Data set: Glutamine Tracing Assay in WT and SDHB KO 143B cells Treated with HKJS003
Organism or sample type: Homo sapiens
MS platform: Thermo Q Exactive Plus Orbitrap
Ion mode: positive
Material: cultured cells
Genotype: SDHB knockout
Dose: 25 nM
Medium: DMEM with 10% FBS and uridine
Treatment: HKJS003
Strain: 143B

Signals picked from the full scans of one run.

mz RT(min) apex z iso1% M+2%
111.092 11.10 8.7e5 - - -
74.097 11.13 1.8e7 - - -
104.107 11.22 8.1e5 - - -
111.092 11.25 8.9e5 - - -
88.076 11.27 4.3e6 - - -
189.160 11.27 1.9e6 1 9 -
74.097 11.39 1.9e7 1 5 -
116.071 11.39 2.9e6 1 6 -
133.097 11.39 2.7e6 - - -
115.087 11.39 7.8e5 1 7 -
74.061 11.44 5.5e5 - - -
111.092 11.61 8.3e5 - - -
74.097 11.64 1.8e7 - - -
88.076 11.64 4.2e6 - - -
372.035 11.66 5.9e5 - - -
161.129 11.68 1.8e6 1 8 -
144.102 11.71 8.2e5 1 8 -
369.250 11.71 6.0e5 - - -
75.100 11.85 9.6e5 - - -
111.092 11.85 8.7e5 - - -
90.092 11.85 8.6e5 - - -
88.076 11.95 4.3e6 - - -
74.097 12.07 1.9e7 - - -
123.041 12.17 7.3e5 - - -
84.081 12.29 2.2e6 - - -
111.092 12.29 8.3e5 - - -
72.081 12.36 1.1e6 - - -
146.165 12.36 9.4e5 - - -
88.076 12.38 4.6e6 - - -
129.103 12.38 5.7e5 1 10 -
191.077 12.38 5.5e5 1 8 -
169.095 12.38 5.1e5 - - -
84.081 12.41 4.1e6 1 6 -
75.100 12.41 9.0e5 - - -
358.201 12.41 5.3e5 1 19 -
147.113 12.43 1.8e7 1 7 1
130.087 12.43 1.1e7 1 0 -
131.090 12.43 7.6e5 - - -
83.061 12.43 5.1e5 - - -
88.076 12.46 4.7e6 - - -
191.103 12.46 8.9e5 1 11 -
74.097 12.48 2.1e7 1 5 -
72.081 12.48 1.2e6 - - -
139.123 12.50 1.4e6 - - -
344.059 12.50 1.1e6 1 12 -
111.092 12.50 8.8e5 - - -
322.077 12.53 1.6e6 1 14 -
90.092 12.53 8.5e5 - - -
146.165 12.53 8.3e5 - - -
246.181 12.55 2.6e6 1 12 -
137.065 12.58 4.5e5 - - -
137.067 12.65 6.3e5 - - -
137.071 12.72 9.4e7 1 0 -
138.074 12.72 7.0e6 1 3 -
74.097 12.75 2.1e7 - - -
137.075 12.77 5.9e5 - - -
88.076 12.79 4.9e6 - - -
74.097 12.84 2.1e7 1 0 -
175.119 12.94 2.2e7 1 7 -
146.165 12.94 8.6e5 - - -
197.101 12.94 7.4e5 1 6 -
139.123 13.06 1.2e6 - - -
123.041 13.08 8.4e5 - - -
111.092 13.11 7.9e5 - - -
136.064 13.11 5.5e5 - - -
74.097 13.27 2.1e7 - - -
90.092 13.27 1.0e6 - - -
74.097 13.35 2.1e7 - - -
146.165 13.44 7.9e5 - - -
74.097 13.49 1.9e7 - - -
74.097 13.64 2.1e7 - - -
74.097 13.73 2.2e7 - - -
88.076 13.73 4.8e6 - - -
111.092 13.73 8.6e5 - - -
74.097 13.78 2.0e7 - - -
88.076 13.81 4.8e6 - - -
74.097 14.07 2.1e7 - - -
111.092 14.12 8.7e5 - - -
123.041 14.15 8.3e5 - - -
90.092 14.34 9.4e5 - - -
74.097 14.36 2.1e7 - - -
146.165 14.36 7.5e5 - - -
74.061 14.46 5.8e5 - - -
74.097 14.58 2.0e7 - - -
123.041 14.60 8.5e5 - - -
88.076 14.63 4.9e6 - - -
74.097 14.73 2.2e7 - - -
90.092 14.73 9.8e5 - - -
111.092 14.73 8.7e5 - - -
146.165 14.73 7.8e5 - - -
88.076 14.75 5.0e6 - - -
74.097 14.82 2.1e7 - - -
74.097 15.02 2.0e7 - - -
88.076 15.02 5.0e6 - - -
111.092 15.04 8.4e5 - - -
123.041 15.06 8.7e5 - - -
74.097 15.09 2.3e7 1 0 -
90.092 15.11 9.8e5 - - -
123.041 15.28 8.3e5 - - -
158.165 15.31 1.6e6 1 10 -
88.076 15.33 5.0e6 - - -
111.092 15.33 8.2e5 - - -
111.092 15.40 8.8e5 - - -
90.092 15.43 1.0e6 - - -
74.097 15.47 1.8e7 1 0 -
74.097 15.52 2.0e7 1 0 -
74.097 15.62 2.2e7 - - -
88.076 15.62 5.0e6 - - -
90.092 15.64 9.7e5 - - -
146.165 15.72 7.5e5 - - -
111.092 15.79 8.7e5 - - -
114.092 15.81 6.6e5 - - -
111.092 15.98 9.0e5 - - -
100.113 16.01 7.2e5 - - -
74.097 16.03 2.3e7 - - -
88.076 16.03 5.3e6 - - -
90.092 16.03 1.1e6 - - -
74.097 16.15 1.9e7 - - -
74.097 16.27 2.2e7 - - -
123.041 16.27 8.2e5 - - -
128.954 16.35 9.4e5 - - -
